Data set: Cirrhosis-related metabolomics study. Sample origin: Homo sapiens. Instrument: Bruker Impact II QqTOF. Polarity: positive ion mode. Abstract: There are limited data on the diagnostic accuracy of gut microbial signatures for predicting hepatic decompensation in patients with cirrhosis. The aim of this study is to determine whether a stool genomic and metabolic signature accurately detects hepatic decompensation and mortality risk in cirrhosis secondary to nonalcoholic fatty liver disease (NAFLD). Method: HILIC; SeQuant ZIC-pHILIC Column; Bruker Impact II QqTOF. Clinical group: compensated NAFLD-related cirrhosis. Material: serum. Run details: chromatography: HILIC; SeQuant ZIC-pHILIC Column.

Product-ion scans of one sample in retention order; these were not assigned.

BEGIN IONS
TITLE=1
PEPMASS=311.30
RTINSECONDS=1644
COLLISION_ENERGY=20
91.06 100
149.03 38
END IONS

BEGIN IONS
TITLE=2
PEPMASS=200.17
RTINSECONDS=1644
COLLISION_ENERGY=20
101.01 100
119.03 87
END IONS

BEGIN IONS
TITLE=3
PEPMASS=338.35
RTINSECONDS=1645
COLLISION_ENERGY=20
338.35 100
END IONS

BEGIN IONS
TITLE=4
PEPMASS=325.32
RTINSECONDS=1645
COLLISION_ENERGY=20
98.99 100
END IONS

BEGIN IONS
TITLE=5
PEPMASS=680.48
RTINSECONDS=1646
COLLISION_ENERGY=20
663.46 100
664.47 69
END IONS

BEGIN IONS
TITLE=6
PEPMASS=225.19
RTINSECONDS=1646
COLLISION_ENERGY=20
67.06 49
69.07 20
81.07 35
83.09 37
93.07 17
95.09 100
97.11 17
109.11 38
149.03 17
175.15 21
193.17 20
END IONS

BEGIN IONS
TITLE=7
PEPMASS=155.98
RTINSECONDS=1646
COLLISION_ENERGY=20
98.98 100
END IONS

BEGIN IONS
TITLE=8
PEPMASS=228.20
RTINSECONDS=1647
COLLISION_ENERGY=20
67.06 39
69.07 21
79.06 10
81.07 36
83.09 38
95.09 100
96.09 9
97.07 8
97.11 22
109.11 44
110.11 7
123.12 9
151.16 8
175.15 24
END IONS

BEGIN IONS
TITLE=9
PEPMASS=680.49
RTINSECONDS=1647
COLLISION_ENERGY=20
607.40 20
663.46 100
664.47 46
END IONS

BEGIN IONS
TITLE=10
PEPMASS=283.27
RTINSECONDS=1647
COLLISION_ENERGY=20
69.07 100
END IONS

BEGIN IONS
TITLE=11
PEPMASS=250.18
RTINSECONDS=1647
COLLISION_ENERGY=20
149.03 42
250.18 100
END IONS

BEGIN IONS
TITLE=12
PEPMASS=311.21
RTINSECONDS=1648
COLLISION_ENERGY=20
91.06 100
297.29 31
311.21 49
END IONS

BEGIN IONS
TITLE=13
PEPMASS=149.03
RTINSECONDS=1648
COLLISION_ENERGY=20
149.03 100
END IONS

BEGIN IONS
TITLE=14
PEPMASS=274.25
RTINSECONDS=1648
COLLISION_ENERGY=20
98.98 100
END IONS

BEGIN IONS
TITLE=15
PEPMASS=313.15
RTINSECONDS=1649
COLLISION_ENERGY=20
91.06 100
149.03 29
297.29 35
END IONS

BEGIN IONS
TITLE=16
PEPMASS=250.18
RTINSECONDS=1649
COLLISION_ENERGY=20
149.03 47
250.19 100
END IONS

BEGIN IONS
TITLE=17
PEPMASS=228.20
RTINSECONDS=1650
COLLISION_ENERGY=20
67.06 56
69.07 26
71.05 10
81.07 62
83.09 47
93.07 11
95.09 100
97.07 10
97.11 27
109.11 61
111.09 10
119.09 11
123.12 10
133.11 10
149.07 8
175.15 26
193.16 16
211.17 9
END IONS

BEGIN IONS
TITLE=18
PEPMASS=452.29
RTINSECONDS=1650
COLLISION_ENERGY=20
337.28 100
419.26 79
END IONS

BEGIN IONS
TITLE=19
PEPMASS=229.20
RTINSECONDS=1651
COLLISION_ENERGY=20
67.06 38
69.07 20
71.05 6
81.07 62
83.09 39
85.07 8
93.07 7
95.09 100
96.09 8
97.07 9
97.11 21
109.11 36
111.12 6
133.11 7
175.15 21
193.17 13
END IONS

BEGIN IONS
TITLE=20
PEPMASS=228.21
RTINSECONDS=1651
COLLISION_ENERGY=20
67.06 26
69.07 25
79.06 12
81.07 37
83.09 31
93.07 7
95.09 100
97.07 9
97.11 20
109.11 49
111.09 12
133.11 10
151.15 7
175.15 18
193.17 9
END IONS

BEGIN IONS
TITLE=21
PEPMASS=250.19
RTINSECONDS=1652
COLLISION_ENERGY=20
149.03 46
250.18 100
END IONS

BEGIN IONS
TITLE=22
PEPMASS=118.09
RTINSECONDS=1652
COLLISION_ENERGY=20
118.09 100
END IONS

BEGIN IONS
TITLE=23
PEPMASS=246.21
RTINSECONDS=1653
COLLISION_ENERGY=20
88.08 36
246.21 100
END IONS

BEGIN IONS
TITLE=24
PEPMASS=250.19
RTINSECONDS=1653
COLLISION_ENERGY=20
250.18 100
END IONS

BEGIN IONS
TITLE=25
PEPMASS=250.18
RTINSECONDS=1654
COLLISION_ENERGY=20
250.19 100
END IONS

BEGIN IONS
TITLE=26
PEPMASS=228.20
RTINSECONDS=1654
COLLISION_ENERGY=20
67.06 52
69.07 27
71.05 8
81.07 63
83.09 39
85.07 10
93.07 14
95.09 100
96.09 12
97.07 9
97.11 27
109.11 51
175.15 30
193.16 15
END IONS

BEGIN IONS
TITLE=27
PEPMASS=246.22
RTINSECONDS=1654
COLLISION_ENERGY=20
246.21 100
END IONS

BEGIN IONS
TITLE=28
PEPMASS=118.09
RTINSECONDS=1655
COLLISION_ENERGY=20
118.09 100
END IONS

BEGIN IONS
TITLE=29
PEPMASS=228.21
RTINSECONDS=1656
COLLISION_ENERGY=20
67.06 57
69.07 26
81.07 52
83.09 39
93.07 17
95.09 100
96.09 9
97.11 32
109.11 55
111.09 12
119.09 9
123.09 10
123.12 16
133.11 11
137.10 9
175.15 19
193.16 16
211.18 10
END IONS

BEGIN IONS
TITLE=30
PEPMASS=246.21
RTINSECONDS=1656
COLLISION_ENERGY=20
246.21 100
END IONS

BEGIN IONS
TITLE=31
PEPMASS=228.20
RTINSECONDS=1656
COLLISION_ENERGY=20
67.06 44
69.07 28
79.06 8
81.07 60
83.09 32
85.07 7
93.07 13
95.09 100
96.09 11
97.07 9
97.11 16
107.09 7
109.11 51
111.08 10
119.09 10
123.12 10
133.11 8
175.16 14
193.17 13
END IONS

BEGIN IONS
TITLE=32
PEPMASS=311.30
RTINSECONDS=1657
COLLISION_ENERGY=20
91.06 100
149.03 40
311.21 48
END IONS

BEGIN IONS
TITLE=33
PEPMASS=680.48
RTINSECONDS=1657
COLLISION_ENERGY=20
663.47 100
664.47 45
END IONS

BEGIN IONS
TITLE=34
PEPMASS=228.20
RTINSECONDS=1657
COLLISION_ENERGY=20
67.06 44
69.07 25
81.07 37
83.09 37
93.07 12
95.09 100
97.07 9
97.11 27
109.11 63
119.09 9
137.10 8
175.15 26
193.16 14
211.17 10
END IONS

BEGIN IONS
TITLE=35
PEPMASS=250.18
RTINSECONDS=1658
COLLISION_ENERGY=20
149.03 38
250.18 100
END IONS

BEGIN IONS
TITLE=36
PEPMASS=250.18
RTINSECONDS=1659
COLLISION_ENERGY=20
149.03 49
250.19 100
END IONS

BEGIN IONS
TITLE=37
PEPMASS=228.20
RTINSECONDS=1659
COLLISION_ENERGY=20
67.06 55
69.07 21
81.07 62
83.09 34
91.06 12
93.07 11
95.09 100
97.07 9
97.11 25
107.09 9
109.11 63
111.09 10
123.12 10
133.11 11
175.15 18
193.16 17
END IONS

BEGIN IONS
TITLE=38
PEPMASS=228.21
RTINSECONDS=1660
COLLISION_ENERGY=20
67.06 33
69.07 29
81.07 38
83.09 31
85.07 8
93.07 9
95.09 100
96.09 9
97.07 8
97.11 20
107.09 7
109.11 52
111.08 11
133.11 9
137.10 7
151.15 7
175.15 16
193.16 13
211.17 10
END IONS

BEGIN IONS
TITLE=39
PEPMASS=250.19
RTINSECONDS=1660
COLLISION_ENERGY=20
149.03 65
250.18 100
END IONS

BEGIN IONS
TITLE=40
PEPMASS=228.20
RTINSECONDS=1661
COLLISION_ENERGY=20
67.06 43
69.07 21
71.05 8
81.07 44
83.09 30
85.07 6
93.07 10
95.09 100
96.09 8
97.11 27
109.11 43
111.09 8
119.09 8
123.12 9
133.11 8
151.15 7
175.15 22
193.17 17
211.18 12
END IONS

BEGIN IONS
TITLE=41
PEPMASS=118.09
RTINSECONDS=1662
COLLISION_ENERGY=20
118.09 100
END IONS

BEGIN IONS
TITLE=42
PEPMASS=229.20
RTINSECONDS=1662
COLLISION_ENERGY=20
67.06 30
69.07 20
79.06 7
81.07 43
83.09 29
85.07 8
93.07 8
95.09 100
96.09 11
97.07 10
97.11 16
109.11 44
110.11 8
133.11 10
175.16 15
193.17 12
END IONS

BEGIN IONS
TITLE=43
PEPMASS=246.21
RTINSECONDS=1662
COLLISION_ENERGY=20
246.21 100
END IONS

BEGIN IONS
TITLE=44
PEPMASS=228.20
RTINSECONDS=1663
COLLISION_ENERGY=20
67.06 43
69.07 25
81.07 39
83.09 35
93.07 9
95.09 100
96.09 6
97.11 31
107.09 6
109.11 42
119.09 8
123.12 8
133.11 9
175.16 21
193.17 9
211.17 7
END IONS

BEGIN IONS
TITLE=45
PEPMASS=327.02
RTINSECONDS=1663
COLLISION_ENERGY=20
91.06 46
98.99 100
149.03 29
311.30 27
END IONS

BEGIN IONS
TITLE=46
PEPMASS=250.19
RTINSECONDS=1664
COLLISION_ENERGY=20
250.19 100
END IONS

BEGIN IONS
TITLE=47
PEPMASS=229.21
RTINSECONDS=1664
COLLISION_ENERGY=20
67.06 37
69.07 23
71.05 8
81.07 50
83.09 37
85.07 8
93.07 8
95.09 100
96.09 8
97.11 24
109.11 56
111.09 7
133.11 9
151.15 7
175.15 20
193.17 10
END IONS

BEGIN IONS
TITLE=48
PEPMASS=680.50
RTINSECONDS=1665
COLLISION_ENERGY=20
663.46 100
664.47 64
END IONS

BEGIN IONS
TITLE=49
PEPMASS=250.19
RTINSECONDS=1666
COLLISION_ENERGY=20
250.19 100
END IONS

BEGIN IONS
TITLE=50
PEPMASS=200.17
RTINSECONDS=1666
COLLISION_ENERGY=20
95.09 100
END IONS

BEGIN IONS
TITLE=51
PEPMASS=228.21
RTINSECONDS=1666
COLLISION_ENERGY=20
67.06 44
69.07 18
71.05 7
79.06 7
81.07 35
83.09 25
85.07 10
93.07 7
95.09 100
96.09 7
97.11 20
107.09 6
109.11 54
111.09 7
119.09 9
123.12 8
133.11 7
175.15 21
193.17 10
211.17 8
END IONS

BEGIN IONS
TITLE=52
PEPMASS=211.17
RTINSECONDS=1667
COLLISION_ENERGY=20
95.09 100
END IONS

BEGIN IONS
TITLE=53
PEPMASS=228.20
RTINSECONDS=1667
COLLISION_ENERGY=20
67.06 34
69.07 23
79.06 6
81.07 45
83.09 33
93.07 12
95.09 100
96.09 6
97.07 7
97.11 18
109.11 54
111.09 7
119.09 9
123.09 6
123.12 7
133.11 6
151.15 7
175.15 25
193.16 9
END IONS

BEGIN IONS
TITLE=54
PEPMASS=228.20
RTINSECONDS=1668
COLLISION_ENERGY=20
67.06 40
69.07 21
81.07 49
83.09 35
93.07 8
95.09 100
96.09 8
97.07 8
97.11 19
107.09 6
109.11 58
111.09 9
119.09 6
123.12 8
129.10 7
133.11 9
137.10 8
151.15 8
175.15 24
193.17 13
211.18 10
END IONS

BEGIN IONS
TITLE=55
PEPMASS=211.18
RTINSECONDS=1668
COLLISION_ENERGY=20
95.09 100
END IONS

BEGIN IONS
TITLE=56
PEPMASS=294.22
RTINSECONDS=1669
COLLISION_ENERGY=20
161.10 97
171.14 100
221.12 94
END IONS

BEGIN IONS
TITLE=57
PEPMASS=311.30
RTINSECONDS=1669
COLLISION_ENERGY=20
91.06 100
149.03 58
311.21 49
END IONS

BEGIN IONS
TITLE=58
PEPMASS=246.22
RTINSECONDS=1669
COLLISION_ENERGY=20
246.21 100
END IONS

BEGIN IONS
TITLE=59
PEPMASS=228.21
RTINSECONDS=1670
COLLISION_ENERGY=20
67.06 32
69.07 21
71.05 7
81.07 35
83.09 33
93.07 7
95.09 100
96.09 6
97.07 7
97.11 16
109.11 51
110.11 6
111.09 6
119.09 8
123.12 6
133.11 7
137.10 6
151.15 11
175.16 16
193.17 9
211.18 6
END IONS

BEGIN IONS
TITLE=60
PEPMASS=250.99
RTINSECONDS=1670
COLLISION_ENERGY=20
149.03 100
END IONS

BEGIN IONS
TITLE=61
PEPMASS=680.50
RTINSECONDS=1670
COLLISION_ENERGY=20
607.40 20
663.46 100
664.46 41
END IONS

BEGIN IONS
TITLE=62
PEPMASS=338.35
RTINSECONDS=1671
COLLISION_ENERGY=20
338.35 100
END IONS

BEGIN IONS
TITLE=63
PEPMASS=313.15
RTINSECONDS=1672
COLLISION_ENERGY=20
91.06 100
END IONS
